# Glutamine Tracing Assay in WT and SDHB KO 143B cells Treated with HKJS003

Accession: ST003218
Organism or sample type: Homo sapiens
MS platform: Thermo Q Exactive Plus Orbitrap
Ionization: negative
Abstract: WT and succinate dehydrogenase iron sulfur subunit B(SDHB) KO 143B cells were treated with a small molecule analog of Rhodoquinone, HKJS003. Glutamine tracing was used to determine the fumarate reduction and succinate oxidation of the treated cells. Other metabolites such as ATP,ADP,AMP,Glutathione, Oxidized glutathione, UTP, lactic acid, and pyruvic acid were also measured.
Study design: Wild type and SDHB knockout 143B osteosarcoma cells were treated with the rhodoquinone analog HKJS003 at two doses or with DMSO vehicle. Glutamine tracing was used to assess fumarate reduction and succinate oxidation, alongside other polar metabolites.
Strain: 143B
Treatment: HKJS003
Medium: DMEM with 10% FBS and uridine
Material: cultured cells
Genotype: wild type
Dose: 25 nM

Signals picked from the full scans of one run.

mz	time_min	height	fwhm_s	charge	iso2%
659.503	2.20	1.1e5	33	1	16
253.145	2.20	9.9e4	12	-	-
735.532	2.20	9.1e4	16	-	-
462.300	2.20	7.7e4	10	1	-
80.011	2.20	5.5e4	7	-	-
145.086	2.20	5.3e4	13	-	-
72.008	2.20	5.2e4	9	-	-
500.279	2.20	1.3e5	12	1	-
675.488	2.20	9.6e4	28	-	-
494.252	2.20	6.9e4	10	-	-
496.269	2.20	6.5e4	10	-	-
642.488	2.20	6.2e4	23	1	-
595.290	2.20	5.2e4	9	-	-
807.597	2.22	2.6e5	39	-	-
824.586	2.22	1.1e5	33	-	-
790.598	2.22	8.1e4	22	-	-
96.976	2.22	7.3e4	16	-	-
874.619	2.22	6.4e4	29	-	-
183.138	2.22	5.8e4	10	-	-
150.001	2.22	5.7e4	7	-	-
180.989	2.22	5.5e4	7	-	-
571.290	2.23	1.7e5	9	1	11
610.374	2.23	1.2e5	10	1	21
463.284	2.23	7.3e4	13	-	-
569.274	2.23	5.4e4	12	-	-
628.327	2.23	5.1e4	9	1	-
74.006	2.25	3.0e5	7	-	-
165.040	2.25	2.7e5	13	-	-
171.059	2.25	2.0e5	7	-	-
832.608	2.25	1.6e5	38	1	-
193.048	2.25	1.3e5	9	-	-
765.571	2.25	1.2e5	26	-	-
74.005	2.25	1.2e5	6	-	-
114.037	2.25	8.2e4	9	-	-
566.347	2.25	3.2e5	9	1	-
616.472	2.25	2.8e5	26	1	-
436.256	2.25	1.6e5	10	-	-
419.258	2.25	9.7e4	27	-	-
604.326	2.25	9.4e4	10	1	-
496.343	2.25	8.2e4	10	-	-
685.519	2.25	7.6e4	27	-	-
554.384	2.25	6.7e4	10	-	-
606.343	2.25	6.4e4	10	1	-
522.358	2.25	5.6e4	9	-	-
433.236	2.25	5.1e4	14	-	-
117.034	2.27	3.1e5	9	-	-
452.279	2.27	2.8e5	9	1	-
117.019	2.27	2.4e5	6	-	-
396.088	2.27	2.2e5	7	1	-
225.089	2.27	2.2e5	4	-	-
134.894	2.27	2.0e5	40	-	-
228.089	2.27	2.0e5	4	-	-
667.192	2.27	1.6e5	6	1	-
252.100	2.27	1.2e5	4	-	-
239.105	2.27	1.1e5	13	-	-
158.060	2.27	1.1e5	7	-	-
237.089	2.27	1.1e5	7	-	-
230.105	2.27	1.0e5	9	-	-
224.094	2.27	9.9e4	6	-	-
242.105	2.27	9.2e4	7	-	-
570.345	2.27	9.1e4	10	-	-
241.084	2.27	9.1e4	7	-	-
229.084	2.27	9.0e4	7	-	-
747.567	2.27	8.4e4	10	-	-
461.268	2.27	8.4e4	12	1	-
232.084	2.27	8.1e4	7	-	-
226.073	2.27	8.1e4	8	-	-
213.149	2.27	8.0e4	25	-	-
227.105	2.27	8.0e4	4	-	-
223.073	2.27	7.6e4	5	-	-
264.101	2.27	7.3e4	4	-	-
355.074	2.27	6.7e4	9	-	-
240.089	2.27	6.4e4	7	-	-
331.143	2.27	6.1e4	9	-	-
269.116	2.27	6.0e4	10	-	-
88.003	2.27	6.0e4	12	-	-
266.116	2.27	5.9e4	12	-	-
253.085	2.27	5.9e4	4	-	-
113.023	2.27	5.8e4	7	-	-
249.090	2.27	5.7e4	7	-	-
251.105	2.27	5.6e4	17	-	-
433.017	2.27	5.6e4	9	1	-
226.109	2.27	5.5e4	7	-	-
417.074	2.27	5.2e4	7	-	-
238.085	2.27	5.2e4	6	-	-
437.268	2.27	2.9e5	10	1	-
494.326	2.27	2.6e5	9	1	-
580.327	2.27	9.9e4	10	1	-
520.342	2.27	7.6e4	10	1	-
450.263	2.27	5.1e4	10	-	-
492.309	2.27	4.9e4	9	-	-
277.018	2.29	1.2e5	7	-	-
423.289	2.29	1.2e5	11	1	-
78.958	2.29	9.9e4	35	-	-
407.221	2.29	9.5e4	12	1	-
468.310	2.29	5.5e4	10	-	-
421.273	2.30	1.1e5	12	-	-
255.100	2.30	1.0e5	7	-	-
464.278	2.30	5.8e4	9	-	-
395.257	2.32	2.7e5	10	1	12
560.340	2.32	1.3e5	9	1	-
243.100	2.32	9.2e4	7	-	-
480.347	2.32	6.7e4	12	-	-
136.942	2.32	5.2e4	10	-	-
554.311	2.32	2.9e5	9	1	-
526.352	2.32	1.5e5	10	1	-
562.347	2.32	5.9e4	10	1	-
369.313	2.32	5.3e4	9	-	-
289.088	2.34	2.5e5	12	-	-
187.007	2.34	2.1e5	7	-	-
298.275	2.34	1.4e5	10	-	-
528.295	2.35	1.8e5	9	-	-
351.034	2.35	5.8e4	7	-	-
307.113	2.37	2.1e5	7	1	-
381.205	2.37	9.2e4	9	1	-
743.544	2.37	6.3e4	10	-	-
140.071	2.37	5.6e4	6	-	-
767.532	2.37	5.4e4	6	-	-
383.328	2.37	6.0e4	10	-	-
242.176	2.39	2.5e5	7	1	-
188.035	2.39	7.2e4	7	-	-
720.899	2.39	5.8e4	7	-	-
290.091	2.39	5.7e4	10	-	-
223.074	2.39	5.0e4	3	-	-
529.299	2.39	5.1e4	9	1	-
130.094	2.41	8.0e4	127	-	-
341.281	2.42	1.0e5	7	1	-
834.624	2.44	9.3e4	46	-	-
145.086	2.44	7.8e4	85	-	-
207.012	2.46	2.4e5	9	-	-
255.114	2.46	1.9e5	6	1	-
183.139	2.46	5.0e4	10	-	-
238.128	2.49	9.5e4	41	-	-
76.003	2.51	1.7e5	19	-	-
94.003	2.51	1.4e5	7	-	-
213.964	2.51	1.2e5	10	-	-
182.046	2.51	9.9e4	9	-	-
115.014	2.51	8.1e4	19	-	-
155.071	2.51	7.9e4	128	-	-
104.024	2.51	7.7e4	15	-	-
84.019	2.51	6.7e4	7	-	-
151.062	2.51	6.7e4	16	-	-
84.027	2.51	6.7e4	32	-	-
179.057	2.51	6.6e4	19	-	-
97.003	2.51	6.3e4	10	-	-
289.120	2.51	6.3e4	5	-	-
215.093	2.51	6.2e4	9	-	-
148.062	2.51	5.6e4	12	-	-
177.041	2.51	5.6e4	6	-	-
378.242	2.51	1.1e5	5	1	-
309.102	2.51	8.3e4	4	1	-
203.105	2.53	2.6e5	6	-	-
93.008	2.53	2.1e5	19	-	-
180.033	2.53	8.5e4	23	-	-
412.319	2.53	8.4e4	6	-	-
174.067	2.53	7.5e4	10	-	-
159.030	2.53	7.0e4	16	-	-
135.019	2.53	6.5e4	20	-	-
199.062	2.53	5.7e4	20	-	-
128.071	2.53	5.6e4	18	-	-
149.060	2.53	5.4e4	53	-	-
142.040	2.53	5.4e4	10	-	-
158.035	2.53	5.3e4	10	-	-
185.046	2.53	5.2e4	10	-	-
147.030	2.56	5.9e4	12	-	-
94.992	2.56	5.7e4	13	-	-
873.672	2.58	5.5e4	47	-	-
196.010	2.61	6.2e4	13	-	-
203.057	2.61	5.1e4	15	-	-
117.928	2.63	7.7e4	74	-	-
134.006	2.63	5.2e4	13	-	-
99.925	2.63	5.1e4	57	-	-
143.915	2.68	6.7e4	92	-	-
150.001	2.73	6.4e4	99	-	-
159.102	2.75	7.0e4	74	-	-
211.073	2.75	6.1e4	19	-	-
371.060	2.76	1.5e5	15	1	-
136.051	2.78	3.3e5	15	-	-
164.046	2.78	2.0e5	31	-	-
117.018	2.78	8.5e4	39	-	-
151.039	2.78	6.7e4	92	-	-
140.071	2.78	5.3e4	47	-	-
174.078	2.85	6.4e4	10	-	-
158.035	2.85	5.9e4	15	-	-
142.040	2.85	5.0e4	15	-	-
220.065	2.90	1.8e5	31	1	-
91.039	2.90	6.0e4	82	-	-
127.039	2.95	5.2e4	53	-	-
209.045	2.97	7.3e4	25	-	-
103.034	3.00	5.0e4	31	-	-
180.989	3.02	6.5e4	92	-	-
135.050	3.05	4.9e4	26	-	-
131.083	3.07	6.2e4	48	-	-
174.067	3.07	5.9e4	9	-	-
76.003	3.10	1.1e5	7	-	-
94.003	3.10	7.0e4	7	-	-
192.049	3.10	5.2e4	23	-	-
124.039	3.10	5.1e4	23	-	-
188.092	3.14	2.4e5	32	-	-
146.054	3.14	7.9e4	18	-	-
